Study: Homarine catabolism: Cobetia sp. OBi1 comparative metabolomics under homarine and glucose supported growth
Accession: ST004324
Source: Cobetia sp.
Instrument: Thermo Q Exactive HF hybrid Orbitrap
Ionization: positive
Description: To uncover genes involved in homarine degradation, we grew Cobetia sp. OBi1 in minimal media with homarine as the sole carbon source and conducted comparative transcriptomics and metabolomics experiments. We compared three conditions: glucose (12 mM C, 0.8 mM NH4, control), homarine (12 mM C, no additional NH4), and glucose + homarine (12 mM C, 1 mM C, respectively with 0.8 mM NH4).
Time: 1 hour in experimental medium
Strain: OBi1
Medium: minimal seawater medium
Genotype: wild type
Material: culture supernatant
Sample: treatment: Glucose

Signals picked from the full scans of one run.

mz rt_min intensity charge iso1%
173.092 4.61 2.8e4 - -
196.081 4.61 2.8e4 - -
136.076 4.61 2.7e4 - -
77.039 4.61 2.7e4 - -
84.081 4.61 2.6e4 - -
330.264 4.61 2.4e4 - -
226.160 4.61 2.2e4 - -
141.091 4.61 2.1e4 - -
202.144 4.61 2.0e4 - -
536.166 4.61 1.9e4 - -
183.102 4.61 1.9e4 - -
257.153 4.63 8.1e4 - -
105.045 4.63 7.3e4 - -
226.180 4.63 4.4e4 - -
680.481 4.63 3.7e4 - -
140.011 4.63 3.2e4 - -
286.118 4.63 3.1e4 - -
314.147 4.63 2.8e4 - -
168.066 4.63 2.7e4 - -
215.089 4.63 2.5e4 - -
227.416 4.63 2.5e4 - -
182.082 4.63 2.4e4 - -
383.400 4.64 1.2e5 - -
158.081 4.64 3.2e4 - -
97.065 4.64 2.7e4 - -
198.017 4.64 2.6e4 - -
127.051 4.66 1.4e5 - -
312.230 4.66 4.3e4 - -
104.108 4.66 2.9e4 - -
332.186 4.66 2.7e4 - -
165.076 4.66 2.6e4 - -
204.124 4.66 2.5e4 - -
219.048 4.66 2.4e4 - -
226.108 4.66 2.3e4 - -
377.145 4.66 2.2e4 - -
68.050 4.66 2.1e4 - -
215.139 4.66 2.1e4 - -
188.092 4.66 1.9e4 - -
334.311 4.66 1.8e4 - -
264.160 4.66 1.8e4 - -
312.041 4.67 4.3e4 - -
189.135 4.67 3.0e4 - -
127.125 4.67 2.6e4 - -
94.053 4.67 1.9e4 - -
141.047 4.69 1.2e5 - -
128.131 4.69 1.1e5 - -
384.403 4.69 4.4e4 - -
216.124 4.69 3.9e4 - -
172.133 4.69 2.9e4 - -
282.031 4.69 2.3e4 - -
275.118 4.69 2.2e4 - -
129.103 4.70 2.2e4 - -
175.098 4.70 1.9e4 - -
146.081 4.72 1.4e5 - -
166.087 4.72 9.9e4 - -
179.064 4.72 1.8e4 - -
189.066 4.74 5.4e4 - -
190.144 4.74 4.6e4 - -
155.154 4.74 2.3e4 - -
154.123 4.75 2.1e4 - -
120.081 4.77 7.2e4 - -
128.082 4.77 2.6e4 - -
250.051 4.77 2.2e4 - -
170.081 4.78 3.0e4 - -
213.160 4.78 2.3e4 - -
183.993 4.78 2.3e4 - -
165.103 4.78 2.2e4 - -
187.127 4.78 2.2e4 - -
358.234 4.80 2.2e4 - -
127.125 4.81 6.2e4 - -
173.131 4.81 4.5e4 - -
175.140 4.81 4.5e4 - -
204.124 4.81 2.5e4 - -
340.349 4.83 2.3e4 - -
109.092 4.83 2.0e4 - -
120.056 4.84 2.5e4 - -
709.515 4.86 2.7e4 - -
202.217 4.86 2.6e4 - -
102.067 4.86 2.4e4 - -
205.155 4.86 2.1e4 - -
399.109 4.87 4.5e4 - -
212.212 4.87 2.9e4 - -
227.212 4.87 2.7e4 - -
133.134 4.87 2.6e4 - -
126.092 4.87 2.4e4 - -
384.359 4.87 1.8e4 - -
286.213 4.89 3.2e4 - -
148.040 4.89 2.5e4 - -
166.050 4.90 6.4e4 - -
210.017 4.90 2.8e4 - -
128.107 4.90 2.2e4 - -
215.089 4.90 2.2e4 - -
169.061 4.90 2.1e4 - -
97.042 4.90 2.1e4 - -
165.103 4.90 2.0e4 - -
211.108 4.92 6.7e4 - -
155.082 4.92 3.4e4 - -
295.128 4.92 2.1e4 - -
209.154 4.92 2.0e4 - -
137.065 4.92 1.9e4 - -
204.124 4.93 2.8e4 - -
141.102 4.93 2.2e4 - -
324.217 4.93 2.1e4 - -
122.060 4.93 2.0e4 - -
179.118 4.93 1.8e4 - -
175.018 4.95 3.6e4 - -
208.170 4.95 3.0e4 - -
139.098 4.95 3.0e4 - -
359.205 4.95 2.6e4 - -
153.103 4.95 2.0e4 - -
310.045 4.97 4.0e4 - -
171.077 4.97 3.1e4 - -
117.066 4.97 3.0e4 - -
125.060 4.97 2.9e4 - -
159.031 4.97 2.3e4 - -
113.046 4.97 2.1e4 - -
113.060 4.97 2.1e4 - -
156.139 4.97 2.1e4 - -
355.103 4.97 1.9e4 - -
117.103 4.98 2.6e4 - -
398.995 4.98 2.2e4 - -
68.050 4.98 2.0e4 - -
368.099 5.00 6.6e4 - -
499.187 5.00 3.3e4 - -
365.317 5.00 2.4e4 - -
154.986 5.00 2.2e4 - -
198.149 5.00 1.9e4 - -
396.395 5.01 4.0e4 - -
140.127 5.01 3.2e4 - -
218.154 5.01 2.2e4 - -
349.048 5.01 1.9e4 - -
397.167 5.03 4.4e4 - -
84.081 5.03 2.5e4 - -
186.113 5.03 2.3e4 - -
72.045 5.03 1.9e4 - -
298.163 5.04 1.8e4 - -
114.067 5.06 9.3e4 - -
371.093 5.06 1.8e4 - -
143.082 5.07 4.1e4 - -
137.108 5.07 3.0e4 - -
275.118 5.07 2.2e4 - -
116.127 5.07 2.0e4 - -
187.144 5.09 2.6e4 - -
154.087 5.09 2.1e4 - -
313.997 5.10 2.4e4 - -
286.118 5.10 2.1e4 - -
147.081 5.10 2.0e4 - -
477.206 5.12 1.1e5 - -
100.040 5.12 3.6e4 - -
387.941 5.13 3.0e4 - -
202.217 5.13 2.1e4 - -
228.123 5.15 2.6e4 - -
400.036 5.15 2.1e4 - -
187.087 5.15 2.1e4 - -
355.369 5.15 1.8e4 - -
105.045 5.16 7.1e4 - -
155.155 5.18 2.6e4 - -
98.091 5.20 4.4e4 - -
157.061 5.20 2.4e4 - -
129.103 5.20 1.8e4 - -
158.118 5.21 5.0e4 - -
371.093 5.21 2.6e4 - -
68.050 5.21 1.9e4 - -
96.056 5.23 4.9e4 - -
186.186 5.23 2.6e4 - -
154.086 5.23 2.6e4 - -
316.285 5.23 2.3e4 - -
98.091 5.24 8.6e4 - -
478.208 5.24 3.1e4 - -
182.980 5.24 3.1e4 - -
186.197 5.24 2.9e4 - -
177.114 5.24 2.9e4 - -
258.280 5.24 2.7e4 - -
297.022 5.24 2.6e4 - -
120.056 5.24 2.1e4 - -
105.045 5.26 7.8e4 - -
82.066 5.26 3.3e4 - -
179.990 5.26 3.0e4 - -
314.147 5.26 2.6e4 - -
77.039 5.26 2.2e4 - -
436.343 5.27 5.5e4 - -
314.092 5.27 3.8e4 - -
245.981 5.27 3.1e4 - -
437.044 5.27 2.8e4 - -
213.010 5.27 2.5e4 - -
340.084 5.29 4.9e4 - -
464.374 5.29 3.4e4 - -
287.008 5.29 3.3e4 - -
184.002 5.29 2.2e4 - -
73.066 5.29 2.1e4 - -
152.071 5.30 8.4e4 - -
708.512 5.30 4.5e4 - -
125.973 5.30 3.2e4 - -
95.019 5.30 2.8e4 - -
217.089 5.30 2.5e4 - -
202.017 5.32 8.5e4 - -
91.042 5.32 3.5e4 - -
98.061 5.33 9.4e4 - -
135.044 5.33 6.5e4 - -
240.104 5.33 6.4e4 - -
